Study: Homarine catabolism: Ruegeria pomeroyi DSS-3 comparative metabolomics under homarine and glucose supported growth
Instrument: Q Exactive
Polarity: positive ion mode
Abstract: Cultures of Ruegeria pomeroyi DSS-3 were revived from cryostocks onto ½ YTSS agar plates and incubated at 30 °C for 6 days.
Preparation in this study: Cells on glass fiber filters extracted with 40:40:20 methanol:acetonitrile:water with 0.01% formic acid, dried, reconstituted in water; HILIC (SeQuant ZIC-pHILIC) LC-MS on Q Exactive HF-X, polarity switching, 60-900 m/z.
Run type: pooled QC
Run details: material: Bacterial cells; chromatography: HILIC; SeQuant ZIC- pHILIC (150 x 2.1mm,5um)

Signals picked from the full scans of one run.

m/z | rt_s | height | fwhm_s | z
162.0761 | 419 | 7.8e5 | 21 | 1
132.1020 | 428 | 6.9e5 | 19 | 1
196.1161 | 430 | 3.1e5 | 27 | -
197.1224 | 431 | 1.7e6 | 29 | -
138.0883 | 432 | 3.5e5 | 30 | 1
127.0728 | 437 | 5.0e5 | 11 | -
85.0766 | 438 | 1.8e5 | 5 | -
169.2571 | 439 | 1.2e6 | 11 | 1
118.0519 | 439 | 2.3e5 | 6 | -
85.1328 | 439 | 3.9e7 | 16 | 1
66.1161 | 439 | 2.0e6 | 17 | 1
68.1302 | 439 | 8.1e5 | 17 | -
87.0940 | 439 | 3.3e5 | 5 | -
84.1265 | 439 | 2.9e5 | 16 | -
107.0721 | 440 | 2.9e5 | 7 | -
123.0998 | 440 | 1.9e5 | 4 | -
153.0772 | 441 | 5.1e6 | 12 | 1
136.0507 | 441 | 1.2e6 | 12 | -
164.0567 | 442 | 6.6e5 | 12 | 1
186.0387 | 443 | 2.9e5 | 12 | -
123.1000 | 444 | 2.0e5 | 46 | -
139.0303 | 445 | 2.8e5 | 14 | -
117.0486 | 446 | 2.1e7 | 15 | 1
233.0895 | 446 | 1.6e6 | 11 | 1
116.0516 | 446 | 5.0e5 | 15 | -
112.0509 | 446 | 4.6e5 | 16 | -
87.0941 | 449 | 6.2e5 | 9 | -
133.0991 | 450 | 1.8e6 | 18 | -
141.1135 | 450 | 3.0e5 | 155 | -
86.0970 | 450 | 2.1e5 | 20 | -
146.9804 | 451 | 3.9e5 | 198 | -
60.0651 | 454 | 2.9e5 | 6 | -
171.1129 | 454 | 1.7e6 | 246 | -
144.9822 | 454 | 8.9e5 | 202 | -
105.0744 | 454 | 2.5e5 | 61 | -
106.0867 | 454 | 1.8e5 | 146 | -
86.0607 | 455 | 4.0e5 | 104 | -
62.0608 | 455 | 2.6e5 | 60 | -
181.0114 | 457 | 5.8e7 | 18 | 1
190.1075 | 458 | 1.2e6 | 74 | 1
180.0082 | 459 | 1.0e6 | 18 | -
101.0714 | 461 | 6.7e6 | 4 | -
98.0718 | 461 | 6.2e6 | 4 | -
73.0767 | 461 | 5.0e6 | 4 | -
112.0873 | 461 | 3.1e6 | 4 | -
97.0765 | 461 | 2.1e6 | 4 | -
140.0819 | 461 | 1.3e6 | 4 | -
85.1328 | 461 | 9.4e5 | 4 | -
102.0666 | 461 | 9.0e5 | 7 | -
110.0716 | 461 | 8.9e5 | 4 | -
122.0715 | 461 | 8.8e5 | 4 | -
85.0766 | 461 | 7.7e5 | 5 | -
89.0715 | 461 | 6.8e5 | 4 | -
141.0738 | 461 | 5.4e5 | 4 | -
126.0664 | 461 | 5.2e5 | 4 | -
84.0563 | 461 | 5.1e5 | 5 | -
87.0923 | 461 | 4.8e5 | 4 | -
145.0972 | 461 | 4.8e5 | 4 | -
113.0713 | 461 | 4.4e5 | 4 | -
125.0711 | 461 | 4.0e5 | 4 | -
127.0867 | 461 | 3.9e5 | 6 | -
111.0920 | 461 | 3.5e5 | 6 | -
75.0560 | 461 | 3.2e5 | 4 | -
125.0824 | 461 | 2.7e5 | 4 | -
114.0665 | 461 | 2.5e5 | 4 | -
99.0558 | 461 | 2.1e5 | 4 | -
103.0870 | 461 | 2.1e5 | 5 | -
138.0663 | 461 | 2.1e5 | 5 | -
142.0802 | 461 | 2.0e5 | 4 | -
195.1236 | 461 | 1.9e5 | 4 | -
111.0556 | 461 | 1.8e5 | 4 | -
139.0503 | 465 | 3.0e5 | 16 | 1
182.1532 | 467 | 2.8e5 | 16 | -
126.1045 | 467 | 2.3e5 | 7 | -
124.1002 | 467 | 4.5e7 | 15 | -
118.0865 | 467 | 8.6e6 | 29 | 1
118.1229 | 467 | 1.5e6 | 23 | 1
123.0970 | 467 | 1.1e6 | 15 | -
123.1032 | 467 | 4.2e5 | 13 | -
191.0895 | 467 | 1.8e5 | 24 | -
137.0459 | 473 | 6.5e5 | 16 | 1
175.1079 | 486 | 1.8e5 | 29 | -
139.1428 | 487 | 5.9e5 | 16 | 1
98.0718 | 493 | 8.3e5 | 4 | -
73.0768 | 493 | 7.6e5 | 4 | -
101.0714 | 493 | 6.5e5 | 4 | -
112.0873 | 493 | 5.5e5 | 4 | -
97.0766 | 493 | 5.1e5 | 4 | -
140.0819 | 493 | 2.6e5 | 4 | -
110.0717 | 493 | 2.6e5 | 4 | -
122.0716 | 493 | 2.6e5 | 4 | -
124.0871 | 493 | 2.1e5 | 4 | -
137.0823 | 493 | 1.9e5 | 6 | 1
136.0871 | 493 | 1.9e5 | 4 | -
134.0813 | 498 | 4.7e5 | 20 | -
104.0710 | 502 | 5.3e6 | 36 | -
62.0608 | 502 | 2.8e5 | 57 | -
112.0509 | 509 | 3.5e5 | 17 | -
244.0931 | 509 | 2.0e5 | 20 | -
73.0767 | 515 | 3.7e6 | 4 | -
101.0714 | 515 | 2.7e6 | 4 | -
98.0718 | 515 | 2.6e6 | 4 | -
112.0873 | 515 | 1.2e6 | 4 | -
97.0765 | 515 | 9.5e5 | 4 | -
87.0923 | 515 | 6.6e5 | 4 | -
102.0667 | 515 | 5.5e5 | 4 | -
85.1328 | 515 | 4.7e5 | 8 | -
85.0767 | 515 | 4.6e5 | 4 | -
140.0819 | 515 | 4.5e5 | 4 | -
89.0715 | 515 | 4.3e5 | 4 | -
110.0716 | 515 | 3.6e5 | 4 | -
124.0871 | 515 | 3.5e5 | 4 | -
122.0715 | 515 | 3.3e5 | 4 | -
117.0662 | 515 | 3.0e5 | 4 | -
151.0977 | 515 | 2.8e5 | 4 | -
124.1003 | 515 | 2.5e5 | 4 | -
136.0870 | 515 | 2.5e5 | 4 | -
115.0869 | 515 | 2.5e5 | 5 | -
141.0738 | 515 | 2.3e5 | 5 | -
126.0664 | 515 | 2.2e5 | 4 | -
103.0871 | 515 | 2.1e5 | 4 | -
84.0563 | 515 | 2.1e5 | 4 | -
113.0713 | 515 | 1.8e5 | 4 | -
128.0820 | 515 | 1.8e5 | 6 | -
111.0920 | 515 | 1.8e5 | 4 | -
194.1177 | 517 | 1.2e6 | 16 | 1
177.0361 | 522 | 1.6e6 | 13 | 1
193.0101 | 522 | 3.9e5 | 13 | -
72.0815 | 522 | 2.5e5 | 34 | 1
258.1175 | 522 | 2.3e5 | 13 | 1
331.0829 | 523 | 3.3e5 | 9 | 1
138.0550 | 524 | 4.9e5 | 13 | 1
155.0541 | 525 | 2.8e7 | 14 | 1
152.0568 | 525 | 5.9e5 | 14 | 1
118.0654 | 526 | 4.3e5 | 37 | -
156.0515 | 526 | 3.0e5 | 15 | -
138.0277 | 526 | 2.9e5 | 12 | -
126.1367 | 528 | 1.2e6 | 24 | -
80.1317 | 529 | 4.1e5 | 24 | 1
212.0951 | 530 | 7.4e6 | 81 | 1
261.1446 | 530 | 1.5e6 | 21 | 1
295.1289 | 530 | 4.4e5 | 17 | 1
194.0847 | 530 | 3.8e5 | 83 | -
73.0767 | 535 | 7.7e6 | 4 | -
101.0714 | 535 | 5.2e6 | 4 | -
98.0717 | 535 | 3.9e6 | 4 | -
112.0872 | 535 | 2.4e6 | 4 | -
97.0765 | 535 | 2.2e6 | 4 | -
87.0923 | 535 | 2.1e6 | 7 | -
85.0766 | 535 | 1.0e6 | 4 | -
140.0819 | 535 | 9.8e5 | 4 | -
102.0666 | 535 | 8.9e5 | 4 | -
110.0716 | 535 | 8.4e5 | 4 | -
124.0871 | 535 | 8.2e5 | 4 | -
89.0715 | 535 | 8.1e5 | 4 | -
122.0715 | 535 | 7.0e5 | 4 | -
117.0661 | 535 | 5.8e5 | 7 | -
136.0870 | 535 | 5.6e5 | 8 | -
115.0869 | 535 | 5.3e5 | 4 | -
103.0870 | 535 | 5.2e5 | 4 | -
111.0920 | 535 | 5.2e5 | 4 | -
141.0738 | 535 | 5.2e5 | 4 | -
75.0560 | 535 | 5.1e5 | 4 | -
151.0977 | 535 | 5.1e5 | 5 | -
126.1027 | 535 | 4.6e5 | 5 | -
126.0664 | 535 | 4.0e5 | 4 | -
113.0713 | 535 | 4.0e5 | 4 | -
84.0563 | 535 | 3.5e5 | 4 | -
125.0824 | 535 | 3.5e5 | 4 | -
163.0977 | 535 | 3.4e5 | 6 | -
127.0868 | 535 | 3.3e5 | 6 | -
87.0559 | 535 | 3.2e5 | 4 | -
181.0115 | 535 | 3.1e5 | 4 | -
145.0972 | 535 | 3.1e5 | 4 | -
149.0823 | 535 | 2.9e5 | 8 | -
69.0455 | 535 | 2.9e5 | 4 | -
100.0510 | 535 | 2.9e5 | 5 | -
99.0558 | 535 | 2.9e5 | 4 | -
114.0665 | 535 | 2.9e5 | 4 | -
125.0711 | 535 | 2.8e5 | 4 | -
124.1003 | 535 | 2.6e5 | 4 | -
129.1024 | 535 | 2.1e5 | 4 | -
138.0663 | 535 | 2.1e5 | 4 | -
142.0802 | 535 | 2.0e5 | 5 | -
117.1025 | 535 | 1.9e5 | 9 | -
111.0556 | 535 | 1.8e5 | 4 | -
122.0814 | 539 | 8.6e5 | 5 | -
215.0816 | 541 | 3.7e5 | 13 | -
122.0814 | 544 | 1.2e6 | 7 | 1
130.1592 | 549 | 1.5e6 | 35 | -
123.1147 | 551 | 5.0e5 | 5 | -
143.0815 | 553 | 7.4e5 | 10 | 1
73.0767 | 556 | 2.1e5 | 4 | -
122.1084 | 558 | 4.6e5 | 7 | -
336.0531 | 562 | 4.2e5 | 44 | -
158.1176 | 563 | 6.1e6 | 13 | 1
116.0709 | 563 | 1.9e6 | 14 | 1
448.0508 | 563 | 4.7e5 | 42 | -
70.0659 | 563 | 2.3e5 | 18 | -
872.0770 | 564 | 1.8e5 | 30 | -
122.1085 | 565 | 8.2e5 | 8 | -
555.0559 | 565 | 3.9e5 | 33 | -
121.1022 | 565 | 2.0e5 | 14 | -
123.1147 | 565 | 3.6e6 | 14 | 1
340.0473 | 565 | 7.3e5 | 44 | -
710.0711 | 565 | 3.4e5 | 39 | -
607.0602 | 565 | 3.1e5 | 37 | -
77.1097 | 565 | 2.7e5 | 14 | -
658.0668 | 565 | 1.9e5 | 43 | -
444.0567 | 566 | 6.1e5 | 44 | -
550.0632 | 566 | 3.7e5 | 35 | -
660.0640 | 566 | 2.3e5 | 41 | -
194.1176 | 567 | 5.4e5 | 17 | -
179.0406 | 568 | 5.2e5 | 42 | -
712.0680 | 569 | 7.0e5 | 36 | -
554.0572 | 569 | 6.2e5 | 36 | -
551.0617 | 569 | 5.4e5 | 35 | -
606.0619 | 569 | 2.1e5 | 32 | -
609.0570 | 569 | 2.0e5 | 34 | -
553.0588 | 570 | 7.3e5 | 34 | -
84.0450 | 570 | 7.2e5 | 7 | -
503.0510 | 570 | 2.1e5 | 41 | -
713.0670 | 571 | 6.7e6 | 44 | 1
499.0569 | 571 | 5.8e5 | 42 | -
285.0469 | 571 | 2.7e5 | 43 | -
283.0499 | 571 | 1.9e5 | 41 | -
445.0548 | 571 | 1.8e5 | 34 | -
161.0921 | 572 | 3.0e7 | 16 | 1
144.0655 | 572 | 8.7e6 | 16 | 1
711.0701 | 572 | 5.5e6 | 44 | -
709.0730 | 572 | 2.8e6 | 44 | -
130.0500 | 572 | 9.5e5 | 17 | -
115.0869 | 572 | 7.4e5 | 15 | 1
446.0538 | 572 | 7.4e5 | 42 | -
556.0543 | 572 | 2.8e5 | 31 | 1
162.0896 | 572 | 2.5e5 | 15 | -
874.0739 | 572 | 2.1e5 | 28 | 1
450.0478 | 572 | 1.9e5 | 44 | -
552.0603 | 573 | 7.7e5 | 34 | -
393.0503 | 573 | 3.0e5 | 39 | -
442.0597 | 573 | 2.2e5 | 43 | -
717.0611 | 574 | 3.0e6 | 44 | 1
338.0501 | 574 | 8.7e5 | 44 | -
177.0435 | 574 | 5.4e5 | 42 | -
497.0600 | 574 | 4.5e5 | 42 | -
501.0541 | 574 | 4.2e5 | 43 | -
605.0633 | 574 | 3.1e5 | 34 | -
287.0440 | 574 | 1.9e5 | 40 | -
84.0450 | 575 | 7.0e5 | 8 | -
707.0761 | 575 | 6.8e5 | 41 | 1
118.0654 | 575 | 4.0e5 | 32 | -
342.0443 | 575 | 3.2e5 | 44 | -
181.0376 | 575 | 1.9e5 | 39 | -
721.0551 | 576 | 4.2e5 | 44 | -
391.0533 | 576 | 3.0e5 | 39 | -
419.5519 | 577 | 1.8e5 | 35 | -
247.1289 | 587 | 2.0e6 | 13 | 1
247.0578 | 593 | 6.9e5 | 8 | 1
98.0605 | 596 | 1.2e6 | 9 | 1
116.0709 | 596 | 5.2e5 | 10 | 1
162.0761 | 597 | 1.3e7 | 10 | 1
203.0527 | 597 | 2.0e5 | 10 | -
80.9485 | 599 | 2.0e5 | 13 | -
124.0395 | 599 | 2.0e5 | 12 | 1
256.0816 | 600 | 2.8e5 | 12 | 1
190.1075 | 601 | 3.8e5 | 70 | -
143.0816 | 602 | 5.3e6 | 12 | 1
104.0710 | 602 | 5.1e6 | 62 | 1
97.0765 | 603 | 5.1e5 | 14 | 1
86.0607 | 603 | 3.8e5 | 63 | 1
73.0768 | 607 | 4.8e5 | 3 | -
101.0714 | 607 | 3.0e5 | 4 | -
98.0718 | 607 | 2.1e5 | 4 | -
87.0923 | 607 | 1.8e5 | 4 | -
130.0472 | 618 | 7.5e5 | 13 | 1
174.0110 | 618 | 2.1e5 | 13 | -
152.0291 | 618 | 2.1e5 | 12 | -
102.1282 | 620 | 7.3e5 | 31 | 1
74.0608 | 620 | 2.0e5 | 19 | -
120.0658 | 621 | 1.1e6 | 13 | 1
158.1176 | 621 | 7.3e5 | 13 | 1
97.0766 | 625 | 2.4e5 | 4 | -
191.1027 | 627 | 9.2e5 | 11 | 1
234.0771 | 628 | 5.7e5 | 62 | -
158.1540 | 629 | 2.9e5 | 42 | -
73.0768 | 642 | 3.3e5 | 4 | -
290.1346 | 648 | 9.9e5 | 12 | 1
129.0660 | 650 | 1.6e6 | 12 | 1
203.0527 | 652 | 2.1e5 | 13 | 1
90.0555 | 662 | 1.4e6 | 12 | -
191.0404 | 662 | 6.1e5 | 14 | 1
151.0478 | 662 | 5.2e5 | 12 | 1
169.0584 | 663 | 5.2e6 | 13 | 1
118.0654 | 663 | 4.8e5 | 169 | -
293.1454 | 663 | 2.0e5 | 8 | -
337.1093 | 663 | 1.8e5 | 10 | -
93.0743 | 664 | 4.3e6 | 12 | 1
171.0765 | 664 | 3.1e6 | 13 | 1
185.0324 | 664 | 4.6e5 | 13 | 1
225.0538 | 664 | 3.7e5 | 14 | -
315.1275 | 664 | 3.0e5 | 9 | 1
152.0318 | 664 | 2.5e5 | 11 | -
60.0582 | 664 | 2.0e5 | 65 | -
147.0764 | 664 | 7.1e7 | 13 | 1
130.0500 | 664 | 4.1e7 | 13 | 1
101.0714 | 664 | 7.9e5 | 14 | 1
148.0737 | 664 | 5.6e5 | 12 | 1
85.0484 | 665 | 4.7e5 | 13 | -
181.1273 | 665 | 3.5e5 | 42 | -
348.0704 | 667 | 2.4e5 | 18 | -
353.0556 | 668 | 2.1e6 | 18 | 1
375.0376 | 670 | 3.2e5 | 15 | -
431.0330 | 670 | 2.8e5 | 20 | 1
138.0883 | 671 | 2.3e5 | 43 | -
664.1169 | 672 | 7.0e5 | 17 | 1
64.0166 | 675 | 2.3e5 | 17 | -
212.0531 | 677 | 2.3e5 | 9 | 1
83.0610 | 678 | 2.9e6 | 671 | -
258.1102 | 679 | 6.3e5 | 12 | -
233.1132 | 684 | 8.5e5 | 12 | 1
169.1274 | 684 | 2.7e5 | 48 | -
226.0378 | 686 | 8.3e5 | 27 | -
212.0952 | 689 | 3.5e6 | 19 | 1
170.0424 | 689 | 6.0e5 | 23 | -
147.5935 | 689 | 2.2e5 | 12 | -
148.5295 | 689 | 2.1e5 | 11 | -
304.0150 | 689 | 1.9e5 | 16 | -
106.0503 | 690 | 3.7e5 | 15 | -
102.0554 | 691 | 7.7e6 | 16 | 1
149.0576 | 691 | 7.3e5 | 15 | 1
80.0502 | 691 | 3.6e5 | 19 | -
125.0712 | 691 | 3.0e5 | 15 | -
189.0870 | 691 | 3.0e5 | 15 | -
172.0604 | 691 | 1.9e5 | 10 | -
325.9969 | 691 | 1.8e5 | 20 | -
148.0604 | 692 | 1.9e8 | 16 | 1
130.0500 | 692 | 4.0e7 | 17 | 1
84.0450 | 692 | 2.4e7 | 16 | 1
171.0765 | 692 | 4.5e6 | 16 | 1
85.0484 | 692 | 1.3e6 | 15 | -
131.0472 | 692 | 1.8e5 | 15 | -
85.0290 | 693 | 4.0e5 | 18 | -
194.0847 | 693 | 3.1e5 | 17 | -
131.0341 | 694 | 4.0e5 | 17 | -
60.0582 | 694 | 2.2e5 | 71 | -
144.9822 | 695 | 1.1e6 | 221 | -
295.1136 | 695 | 6.8e5 | 18 | 1
146.9804 | 697 | 4.3e5 | 238 | -
339.0774 | 698 | 2.6e5 | 11 | 1
219.0976 | 700 | 1.1e6 | 11 | 1
192.0244 | 700 | 7.6e5 | 29 | -
361.0594 | 700 | 2.1e5 | 27 | 1
64.0165 | 705 | 3.3e5 | 9 | -
90.0555 | 707 | 1.4e6 | 10 | 1
346.0095 | 709 | 5.6e5 | 12 | 1
162.0761 | 709 | 3.2e5 | 10 | 1
372.1904 | 711 | 1.8e6 | 13 | 1
62.0608 | 711 | 8.4e5 | 240 | 1
376.1424 | 711 | 8.1e5 | 16 | -
76.0400 | 711 | 4.1e5 | 11 | -
377.1458 | 712 | 6.4e6 | 16 | 1
393.1197 | 712 | 5.2e5 | 15 | -
371.1870 | 712 | 2.3e5 | 13 | -
188.0554 | 713 | 2.0e5 | 11 | 1
210.0374 | 714 | 6.9e5 | 11 | 1
83.0610 | 717 | 2.9e6 | 57 | 1
64.0166 | 717 | 3.6e5 | 16 | -
134.0449 | 719 | 1.4e6 | 16 | 1
178.0087 | 720 | 2.1e5 | 17 | 1
159.0765 | 726 | 3.2e5 | 12 | -
176.1031 | 727 | 4.4e5 | 13 | 1
205.0821 | 727 | 3.1e5 | 12 | 1
276.1191 | 728 | 1.6e6 | 13 | 1
298.1010 | 728 | 3.7e5 | 11 | 1
64.0166 | 728 | 2.4e5 | 101 | -
167.0230 | 734 | 2.1e5 | 10 | -
134.0813 | 735 | 2.7e5 | 11 | 1
173.0307 | 739 | 3.4e5 | 10 | 1
216.9946 | 739 | 1.8e5 | 13 | -
190.9928 | 743 | 3.7e5 | 11 | 1
277.1395 | 748 | 7.4e5 | 11 | 1
299.1214 | 749 | 2.0e5 | 11 | 1
87.0923 | 759 | 9.7e5 | 4 | -
101.0714 | 759 | 7.4e5 | 4 | -
141.1135 | 759 | 4.0e5 | 4 | -
98.0718 | 759 | 3.4e5 | 4 | -
73.0768 | 759 | 3.3e5 | 4 | -
97.0765 | 759 | 2.7e5 | 4 | -
75.0560 | 759 | 2.3e5 | 78 | -
156.9907 | 759 | 2.2e5 | 5 | -
126.1028 | 759 | 2.1e5 | 4 | -
89.0715 | 759 | 2.0e5 | 4 | -
103.0871 | 759 | 2.0e5 | 4 | -
372.1904 | 762 | 6.6e5 | 13 | -
377.1458 | 763 | 2.3e6 | 14 | 1
376.1424 | 763 | 3.2e5 | 13 | -
399.1444 | 764 | 3.1e5 | 19 | 1
128.9537 | 801 | 5.3e5 | 58 | -
118.0655 | 805 | 3.8e5 | 60 | -
369.0506 | 812 | 4.2e5 | 15 | 1
